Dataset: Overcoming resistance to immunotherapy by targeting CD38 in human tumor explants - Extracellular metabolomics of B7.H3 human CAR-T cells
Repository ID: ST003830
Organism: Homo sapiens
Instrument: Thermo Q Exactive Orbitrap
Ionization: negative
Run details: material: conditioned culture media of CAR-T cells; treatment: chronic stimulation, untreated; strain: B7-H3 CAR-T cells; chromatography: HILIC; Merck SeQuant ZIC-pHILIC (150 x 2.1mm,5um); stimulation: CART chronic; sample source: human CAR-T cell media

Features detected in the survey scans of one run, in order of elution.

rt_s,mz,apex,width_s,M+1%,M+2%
132,464.185,8.2e5,6,-,-
132,477.118,7.5e5,7,23,-
132,684.218,7.3e5,6,-,-
132,231.589,7.1e5,3,-,-
132,200.092,6.6e5,8,-,-
132,511.102,6.2e5,6,-,-
132,273.170,6.2e5,6,-,-
132,203.557,6.0e5,5,-,-
132,381.210,5.8e5,8,-,-
132,461.141,4.9e5,6,-,-
132,170.118,4.7e5,7,-,-
132,154.087,4.6e5,6,-,-
132,167.071,4.6e5,15,-,-
132,247.108,4.4e5,5,-,-
132,279.080,4.2e5,3,-,-
132,716.181,4.0e5,3,-,-
132,236.038,4.0e5,5,-,-
132,339.156,3.8e5,6,-,-
132,186.092,3.8e5,6,-,-
132,175.062,3.6e5,10,-,-
132,185.082,3.5e5,9,-,-
132,229.098,3.2e5,5,-,-
132,163.076,3.0e5,9,-,-
132,263.067,3.0e5,8,-,-
132,175.024,2.9e5,7,-,-
132,215.082,2.7e5,7,-,-
132,189.113,2.6e5,3,-,-
132,177.030,2.5e5,10,-,-
133,236.092,1.1e6,16,-,-
133,129.050,7.0e5,6,-,-
133,588.176,5.6e5,13,-,-
133,548.145,5.4e5,5,-,-
133,154.022,4.5e5,12,-,-
133,151.984,4.0e5,5,-,-
133,213.124,3.8e5,7,-,-
133,474.077,3.7e5,5,-,-
133,462.285,3.6e5,8,-,-
133,178.050,3.6e5,8,-,-
133,257.175,3.1e5,5,-,-
133,329.124,3.0e5,9,-,-
133,415.066,3.0e5,5,-,-
133,361.223,2.6e5,6,-,-
134,202.108,2.4e6,30,13,-
134,147.056,4.6e5,24,-,-
135,107.061,1.8e6,6,-,-
135,135.050,5.7e5,5,-,-
135,407.076,4.4e5,9,-,-
136,100.985,2.1e6,134,-,-
136,122.967,1.1e6,5,-,-
136,162.960,9.0e5,7,-,-
136,228.931,7.1e5,5,-,-
136,188.939,6.7e5,5,-,-
136,166.957,5.3e5,6,-,-
136,80.012,5.2e5,22,-,-
136,184.967,4.2e5,5,-,-
136,207.012,3.9e5,13,-,-
136,140.978,2.6e5,5,-,-
137,391.081,1.1e6,10,-,-
137,129.050,7.2e5,7,-,-
139,226.017,1.5e6,9,-,-
139,336.976,1.0e6,23,17,-
139,138.056,6.3e5,16,-,-
139,229.022,5.5e5,23,-,-
139,152.054,3.6e5,22,-,-
139,129.062,3.5e5,18,-,-
140,136.053,7.3e5,18,-,-
140,135.052,6.3e5,15,-,-
140,122.024,4.2e5,32,-,-
140,497.091,4.1e5,20,-,-
141,144.045,1.1e6,10,-,-
141,259.033,1.0e6,25,-,-
141,476.113,9.1e5,21,-,-
141,135.051,7.7e5,16,-,-
141,149.060,6.7e5,22,-,-
141,150.043,4.8e5,25,-,-
141,137.063,2.7e5,23,-,-
141,150.039,2.5e5,24,-,-
142,491.104,4.2e5,17,-,-
143,253.046,5.9e5,21,-,-
143,137.108,4.1e5,15,-,-
144,145.014,5.6e5,15,-,-
144,108.045,3.4e5,24,-,-
144,128.071,3.4e5,20,-,-
144,191.082,3.2e5,21,-,-
144,347.017,2.9e5,20,-,-
146,107.061,2.6e6,20,8,-
146,112.985,1.9e6,10,-,-
146,176.071,1.7e6,27,10,-
146,139.051,6.5e5,13,-,-
146,133.040,5.7e5,27,-,-
146,152.035,5.4e5,18,-,-
146,115.003,3.3e5,18,-,-
146,419.002,2.8e5,22,-,-
147,228.033,5.5e5,20,-,-
148,167.119,2.5e6,15,10,-
148,199.007,1.5e6,14,9,-
148,184.097,4.8e5,31,-,-
148,140.035,2.9e5,22,-,-
149,125.024,2.5e6,12,8,-
149,174.056,1.3e6,12,10,-
149,182.082,5.0e5,32,-,-
149,232.064,4.3e5,29,-,-
149,105.045,4.1e5,31,-,-
149,212.092,3.6e5,15,-,-
149,206.082,3.4e5,39,-,-
149,137.060,3.0e5,24,-,-
150,118.904,1.7e6,10,-,-
150,116.907,1.6e6,12,-,-
150,160.897,6.7e5,12,-,-
150,120.901,6.0e5,10,-,-
150,167.046,5.7e5,30,-,-
150,184.025,5.1e5,15,-,-
151,149.000,1.5e6,12,-,-
151,162.894,7.0e5,12,-,-
151,151.040,3.2e5,25,-,-
151,135.045,2.7e5,52,-,-
152,113.024,4.9e5,13,-,-
154,137.024,3.0e5,34,-,-
154,138.019,2.9e5,28,-,-
155,171.012,2.0e6,14,9,-
155,121.029,9.8e5,20,9,-
156,198.954,5.3e5,149,-,-
156,92.021,3.7e5,8,-,-
158,241.072,6.5e5,19,12,-
158,74.991,3.3e5,10,-,-
161,165.055,6.7e5,20,-,-
161,239.019,6.1e5,13,-,-
161,335.222,3.2e5,28,-,-
161,311.040,2.8e5,31,-,-
161,153.103,2.8e5,15,-,-
161,355.064,2.6e5,16,-,-
162,83.014,4.7e5,12,-,-
163,131.071,1.1e6,24,-,-
163,272.882,3.3e5,38,-,-
163,179.046,3.3e5,28,-,-
164,214.048,4.2e5,27,-,-
164,169.061,2.6e5,20,-,-
165,129.019,1.7e6,19,6,-
165,194.905,1.5e6,54,-,-
165,258.920,5.1e5,112,-,-
165,393.041,3.3e5,15,-,-
165,172.097,3.2e5,29,-,-
166,154.051,1.8e6,21,-,-
166,232.924,1.0e6,5,-,-
166,154.998,8.7e5,12,-,-
166,74.024,7.5e5,23,-,-
166,200.092,7.2e5,30,-,-
166,132.056,4.8e5,15,-,-
166,321.091,4.3e5,22,25,21
169,217.035,4.9e5,14,-,-
170,158.082,2.1e6,25,-,-
170,144.030,1.1e6,16,-,-
170,209.093,3.6e5,19,-,-
170,127.040,3.0e5,14,-,-
170,204.051,2.5e5,17,-,-
171,139.007,2.0e6,14,4,5
171,226.017,1.9e6,12,-,-
171,109.040,8.9e5,22,-,-
171,84.009,6.0e5,28,-,-
171,211.072,3.5e5,36,-,-
171,194.049,3.1e5,16,-,-
172,242.012,1.2e6,13,10,-
172,105.019,8.2e5,12,-,-
172,220.064,6.9e5,22,12,-
172,241.119,3.2e5,34,-,-
172,141.019,2.5e5,24,-,-
173,134.061,1.7e6,7,-,-
173,209.045,8.4e5,20,-,-
175,109.029,7.4e5,12,-,-
175,136.040,5.9e5,22,-,-
177,87.008,9.4e5,10,-,-
177,185.045,2.6e5,24,-,-
177,225.040,2.6e5,32,-,-
178,225.051,6.5e5,20,-,-
178,232.924,6.3e5,13,-,-
178,223.072,5.9e5,29,16,-
178,247.045,3.0e5,17,-,-
179,125.035,1.1e6,13,-,-
179,153.067,1.0e6,28,-,-
179,116.035,8.5e5,10,-,-
179,188.092,7.8e5,23,-,-
179,137.035,5.5e5,28,-,-
179,128.017,5.2e5,18,-,-
179,132.056,4.3e5,8,-,-
179,241.082,4.2e5,20,-,-
179,91.055,3.2e5,17,-,-
179,121.052,3.0e5,14,-,-
179,171.067,2.9e5,34,-,-
179,83.991,2.7e5,18,-,-
180,134.061,2.8e6,9,10,-
180,123.056,2.7e6,21,8,-
180,181.061,1.3e6,27,11,-
180,209.056,1.1e6,34,-,-
180,144.045,6.8e5,17,-,-
180,200.032,6.3e5,16,-,-
180,211.057,5.2e5,27,27,-
181,156.066,5.3e5,22,-,-
181,172.025,4.2e5,15,-,-
181,424.126,4.0e5,23,-,-
181,190.054,3.4e5,17,-,-
181,257.077,3.2e5,14,-,-
181,158.925,2.5e5,8,-,-
183,203.001,3.0e5,12,-,-
183,218.049,2.5e5,16,-,-
184,345.145,3.7e5,24,22,-
184,249.087,3.1e5,34,-,-
184,178.044,3.1e5,8,-,-
185,423.122,1.8e6,29,-,-
185,117.055,1.1e6,5,-,-
185,165.078,6.3e5,14,-,-
185,186.040,4.1e5,14,-,-
185,165.019,3.7e5,54,-,-
185,258.007,3.4e5,12,-,-
185,180.054,3.3e5,13,-,-
186,188.035,9.6e5,15,-,-
186,357.061,5.4e5,17,-,-
186,142.051,4.5e5,16,-,-
186,288.054,3.4e5,18,-,-
187,777.181,5.6e5,13,-,-
187,293.106,3.6e5,16,33,-
187,178.027,3.2e5,13,-,-
188,95.025,2.5e5,15,-,-
190,161.045,5.2e5,23,-,-
190,803.175,4.9e5,9,-,-
190,205.035,4.6e5,23,-,-
190,245.092,4.0e5,18,-,-
190,365.080,3.1e5,20,-,-
190,177.018,3.0e5,16,-,-
190,79.957,3.0e5,16,-,-
191,117.055,2.7e6,7,-,-
191,729.088,2.5e6,13,42,14
191,328.151,1.4e6,30,15,-
191,95.061,8.6e5,13,-,-
191,682.209,6.8e5,15,37,15
191,415.023,6.2e5,17,25,-
191,210.088,6.2e5,30,-,-
191,123.902,4.7e5,43,-,-
191,198.040,4.6e5,25,-,-
191,707.106,3.1e5,12,-,-
191,778.185,2.7e5,13,-,-
192,110.024,6.1e5,16,-,-
192,391.004,6.0e5,17,33,-
192,88.264,5.5e5,16,-,-
192,285.025,2.6e5,14,-,-
193,189.040,3.0e5,16,-,-
193,353.224,2.9e5,16,-,-
194,154.014,1.9e6,14,7,-
194,189.067,1.2e6,32,-,-
194,705.160,1.1e6,15,50,17
194,526.185,3.5e5,30,-,-
194,648.999,3.0e5,14,-,-
195,83.014,1.7e6,10,-,-
195,176.038,1.6e6,21,-,-
196,226.017,3.7e5,10,-,-
196,256.045,2.7e5,27,-,-
198,369.043,3.0e5,28,-,-
198,189.569,2.8e5,17,-,-
200,379.142,5.6e5,31,-,-
201,257.114,1.0e6,27,-,-
201,242.012,6.4e5,10,16,-
202,257.030,8.5e5,16,11,-
202,144.066,5.8e5,27,-,-
202,223.024,5.4e5,22,-,-
202,203.001,2.6e5,13,-,-
203,166.998,2.0e6,14,6,-
203,264.087,6.7e5,20,-,-
203,163.062,2.7e5,7,-,-
205,238.072,3.3e5,16,-,-
206,117.019,6.6e5,17,-,-
206,116.928,5.2e5,83,-,-
207,135.030,9.4e5,12,-,-
207,161.009,3.6e5,12,-,-
207,247.543,2.6e5,31,-,-
208,124.991,4.6e5,10,-,-
208,71.014,2.9e5,66,-,-
209,217.035,2.8e6,15,8,2
209,232.064,5.2e5,24,-,-
210,133.041,5.6e5,28,-,-
210,168.030,3.6e5,20,-,-
212,139.076,3.0e5,13,-,-
212,119.035,2.9e5,36,-,-
213,188.002,6.9e5,19,-,-
213,144.012,2.5e5,17,-,-
214,193.061,4.7e5,35,-,-
214,284.041,3.1e5,20,-,-
215,255.098,8.8e5,26,14,-
216,107.061,8.7e5,17,-,-
216,203.019,5.4e5,19,-,-
216,200.056,3.0e5,34,-,-
216,147.030,2.5e5,26,-,-
217,87.045,2.3e6,21,4,-
217,255.088,1.5e6,23,14,-
217,281.089,6.4e5,16,14,-
218,227.067,5.8e5,16,-,-
218,147.066,3.4e5,21,-,-
218,357.043,2.5e5,15,-,-
220,126.019,4.4e5,16,-,-
220,313.056,2.9e5,24,-,-
220,299.040,2.8e5,24,-,-
221,138.056,9.8e5,24,-,-
221,221.030,4.2e5,27,-,-
221,165.055,3.5e5,17,-,-
222,111.056,6.7e5,17,-,-
223,243.050,6.5e5,22,11,-
223,108.045,2.5e5,43,-,-
224,178.047,1.9e6,28,-,-
224,211.072,1.9e6,16,10,-
224,145.014,1.8e6,31,7,-
224,194.045,1.4e6,15,11,-
224,109.040,9.3e5,45,-,-
224,345.126,4.5e5,10,-,-
225,122.061,3.7e5,15,-,-
225,212.056,3.7e5,50,-,-
225,251.912,3.3e5,16,-,-
228,101.024,2.4e6,12,5,-
228,203.001,9.2e5,14,-,-
228,124.004,7.8e5,14,-,-
228,73.029,7.2e5,13,-,-
228,149.046,4.7e5,19,-,-
229,111.008,2.8e6,13,6,-
229,227.997,2.5e6,15,10,-
229,154.014,2.4e6,15,7,-
229,166.051,1.9e6,15,11,7
229,204.033,1.8e6,20,-,-
229,177.022,1.4e6,20,8,-
229,151.051,1.4e6,56,-,-
229,248.997,5.7e5,17,-,-
229,178.548,3.8e5,27,-,-
229,133.991,2.9e5,14,-,-
229,359.042,2.7e5,9,-,-
230,357.101,2.0e6,30,17,-
230,228.051,9.8e5,34,-,-
230,115.003,6.3e5,29,-,-
230,194.049,5.5e5,23,-,-
230,126.056,5.4e5,23,-,-
230,158.028,3.2e5,22,-,-
231,99.008,1.7e6,13,5,-
231,354.052,9.6e5,5,-,-
231,132.056,8.3e5,6,-,-
231,125.035,7.4e5,17,-,-
231,121.052,5.2e5,6,-,-
231,247.045,5.2e5,23,-,-
231,171.067,4.7e5,9,-,-
231,120.056,3.5e5,44,-,-
231,164.035,3.4e5,30,-,-
232,232.118,5.2e5,34,-,-
232,204.051,3.4e5,25,-,-
234,180.030,6.5e5,27,-,-
234,218.066,5.9e5,15,-,-
234,136.040,4.1e5,37,-,-
234,188.092,3.9e5,35,-,-
234,128.017,3.9e5,23,-,-
234,174.077,3.0e5,24,-,-
235,185.009,8.0e5,19,-,-
235,205.035,2.5e5,24,-,-
236,198.991,3.1e5,14,-,-
237,232.924,7.9e5,5,-,-
237,252.087,4.1e5,29,-,-
238,199.024,9.0e5,17,12,-
238,192.033,5.3e5,42,-,-
239,182.045,8.3e5,31,-,-
240,333.091,2.0e6,35,17,5
240,295.039,5.4e5,23,-,-
240,355.074,5.1e5,30,-,-
240,258.061,4.7e5,31,-,-
240,354.987,3.7e5,24,-,-
240,277.056,2.7e5,22,-,-
242,107.036,2.8e6,5,-,-
242,172.957,2.3e6,7,-,-
242,106.041,2.1e6,24,-,-
242,154.070,1.8e6,31,8,-
242,76.970,1.7e6,258,-,-
242,232.924,1.5e6,5,-,-
242,132.056,1.4e6,5,-,-
242,145.052,1.3e6,5,-,-
242,157.077,1.1e6,28,-,-
242,121.052,9.7e5,5,-,-
242,154.947,9.3e5,5,-,-
242,171.067,8.7e5,6,-,-
242,131.036,8.5e5,28,-,-
242,163.062,7.4e5,5,-,-
242,157.052,7.3e5,5,-,-
242,133.040,6.7e5,31,-,-
242,118.041,6.6e5,5,-,-
242,133.052,5.9e5,5,-,-
242,148.051,5.6e5,5,-,-
242,292.891,5.3e5,9,-,-
242,122.036,5.2e5,5,-,-
242,130.041,5.2e5,9,-,-
242,159.067,5.1e5,5,-,-
242,310.901,4.7e5,9,-,-
242,134.036,4.5e5,20,-,-
242,175.062,4.4e5,6,-,-
242,136.051,4.4e5,8,-,-
242,189.077,4.3e5,6,-,-
242,186.078,4.0e5,7,-,-
242,119.025,3.6e5,24,-,-
242,198.078,3.4e5,9,-,-
242,187.062,3.2e5,5,-,-
242,105.045,3.1e5,27,-,-
